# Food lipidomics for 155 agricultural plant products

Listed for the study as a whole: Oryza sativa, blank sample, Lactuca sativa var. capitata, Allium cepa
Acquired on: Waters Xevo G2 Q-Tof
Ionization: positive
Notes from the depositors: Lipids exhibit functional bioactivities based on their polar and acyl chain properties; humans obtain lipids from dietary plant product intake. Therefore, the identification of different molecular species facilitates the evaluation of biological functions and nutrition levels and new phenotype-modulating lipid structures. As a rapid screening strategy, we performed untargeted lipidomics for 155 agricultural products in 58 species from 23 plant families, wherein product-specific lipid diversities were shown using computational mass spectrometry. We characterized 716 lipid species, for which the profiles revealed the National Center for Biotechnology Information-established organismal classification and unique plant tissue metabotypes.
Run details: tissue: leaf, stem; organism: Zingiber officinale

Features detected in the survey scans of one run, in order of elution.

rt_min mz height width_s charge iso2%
10.09 139.127 4.1e2 2 - -
10.09 391.279 1.4e3 3 - -
10.09 986.898 3.8e2 3 - -
10.11 985.909 8.6e2 3 - -
10.11 167.034 4.4e2 2 - -
10.11 1026.916 4.0e2 3 - -
10.11 279.154 3.6e2 2 - -
10.12 392.288 4.7e2 2 - -
10.12 1026.950 4.5e2 3 1 -
10.12 125.106 3.7e2 4 - -
10.12 111.093 5.3e2 10 - -
10.12 938.896 3.6e2 2 - -
10.12 911.833 3.4e2 3 - -
10.12 985.890 5.9e2 5 - -
10.12 151.122 4.4e2 5 - -
10.13 714.500 7.3e2 1 - -
10.13 171.145 3.7e2 2 - -
10.13 782.572 4.4e2 2 - -
10.14 170.127 8.6e2 3 - -
10.14 125.102 3.4e2 2 - -
10.14 125.112 3.5e2 3 - -
10.15 1059.003 6.3e2 1 - -
10.15 690.515 5.7e2 5 - -
10.15 939.872 5.1e2 2 - -
10.15 199.170 3.4e2 3 - -
10.15 392.280 6.4e2 2 - -
10.15 183.149 3.4e2 2 - -
10.16 149.932 8.6e2 5 - -
10.16 206.152 3.2e2 3 - -
10.16 938.871 6.5e2 5 - -
10.16 279.158 3.9e2 5 - -
10.17 938.852 7.2e2 3 1 -
10.17 871.575 5.4e2 3 - -
10.17 301.217 5.1e2 7 - -
10.18 908.866 4.9e2 4 - -
10.19 391.281 1.2e3 2 - -
10.19 427.378 5.1e2 2 - -
10.19 151.125 3.6e2 2 - -
10.19 149.023 9.3e2 5 - -
10.19 190.954 8.7e2 3 - -
10.19 137.103 3.6e2 2 - -
10.19 183.148 6.0e2 3 - -
10.19 758.578 3.5e2 5 - -
10.20 690.502 6.9e2 4 1 -
10.20 128.107 6.3e2 3 - -
10.20 114.091 3.5e2 3 - -
10.21 190.958 6.9e2 8 - -
10.21 714.474 4.1e2 1 - -
10.22 169.132 1.0e3 4 - -
10.22 794.779 4.3e2 5 - -
10.23 139.126 3.7e2 2 - -
10.23 391.285 1.3e3 9 - -
10.24 125.109 3.8e2 2 - -
10.24 129.101 3.2e2 3 - -
10.24 111.092 5.5e2 2 - -
10.24 167.035 3.8e2 3 - -
10.24 871.574 3.7e2 3 - -
10.25 1295.127 6.4e2 2 - -
10.25 690.497 5.5e2 1 - -
10.25 908.884 3.4e2 1 - -
10.25 427.383 5.4e2 1 - -
10.25 139.123 3.8e2 3 - -
10.26 695.463 4.8e2 2 - -
10.26 149.930 9.6e2 4 - -
10.26 114.091 4.0e2 3 - -
10.26 171.153 3.7e2 2 - -
10.27 129.105 3.6e2 4 - -
10.28 170.128 8.2e2 1 - -
10.28 690.504 4.1e2 2 - -
10.28 871.564 6.6e2 5 - -
10.28 1574.451 5.8e2 2 - -
10.28 714.502 4.3e2 2 - -
10.28 673.487 3.7e2 2 - -
10.28 935.887 3.6e2 1 - -
10.29 209.077 4.1e2 2 - -
10.29 137.106 3.7e2 4 - -
10.29 167.037 4.6e2 1 - -
10.29 169.128 5.1e2 3 - -
10.29 207.164 3.6e2 1 - -
10.30 279.152 4.2e2 3 - -
10.30 908.867 4.6e2 1 - -
10.30 714.511 4.3e2 5 - -
10.31 1573.429 4.2e2 3 - -
10.31 872.568 3.7e2 2 - -
10.32 171.152 4.5e2 2 - -
10.32 796.793 3.3e2 2 1 -
10.33 690.498 5.0e2 1 - -
10.33 188.952 4.8e2 2 - -
10.33 427.375 3.9e2 3 - -
10.33 147.931 1.1e3 7 - -
10.33 872.586 4.7e2 2 - -
10.33 1574.432 4.3e2 1 - -
10.33 712.491 3.4e2 2 - -
10.34 149.023 1.1e3 4 - -
10.34 129.105 4.6e2 2 - -
10.35 111.089 6.4e2 2 - -
10.35 279.162 4.5e2 3 - -
10.35 427.385 5.9e2 2 - -
10.36 147.929 9.1e2 2 - -
10.36 129.101 4.8e2 1 - -
